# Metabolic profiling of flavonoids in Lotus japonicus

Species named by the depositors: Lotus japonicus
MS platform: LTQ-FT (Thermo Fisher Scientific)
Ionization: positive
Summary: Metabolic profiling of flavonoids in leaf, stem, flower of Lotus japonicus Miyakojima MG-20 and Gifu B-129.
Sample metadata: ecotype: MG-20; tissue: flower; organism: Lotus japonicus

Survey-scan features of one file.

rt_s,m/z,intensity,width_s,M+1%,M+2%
2457,963.127,2.4e4,15,46,-
2458,468.084,5.0e4,18,-,-
2459,488.597,3.3e4,17,-,-
2460,261.132,5.3e4,48,-,-
2460,693.140,2.5e4,18,-,-
2463,667.301,1.4e5,8,42,-
2463,493.137,6.1e4,10,21,-
2466,305.158,3.3e4,33,-,-
2467,250.210,4.5e4,7,-,-
2467,577.122,2.6e4,12,23,-
2468,1121.583,2.3e4,7,47,-
2469,267.237,3.2e4,57,-,-
2470,625.180,1.2e5,8,28,-
2470,647.162,3.6e4,8,33,-
2472,642.206,2.6e4,9,-,-
2473,250.210,4.7e4,6,-,-
2473,271.185,3.4e4,19,-,-
2474,295.268,3.6e4,15,-,-
2475,272.192,9.5e4,10,9,-
2476,519.210,5.3e4,9,28,-
2478,595.169,8.4e4,9,32,-
2478,494.335,4.8e4,13,27,-
2478,617.151,2.6e4,9,-,-
2478,607.205,2.3e4,13,27,-
2479,471.092,1.5e5,12,24,-
2479,919.197,8.8e4,9,52,15
2479,627.289,2.6e4,8,-,-
2481,553.288,1.4e5,8,22,-
2481,252.218,5.1e4,46,-,-
2481,570.315,3.5e4,8,29,-
2482,575.270,3.6e4,8,23,-
2485,272.192,9.4e4,4,-,-
2489,267.237,3.4e4,26,-,-
2491,667.301,9.5e4,9,37,6
2491,272.192,9.0e4,15,6,-
2491,252.218,5.2e4,10,17,-
2492,343.177,1.6e5,10,18,-
2495,971.324,3.8e4,10,49,-
2495,635.200,2.6e4,9,-,-
2496,963.398,4.2e4,9,52,-
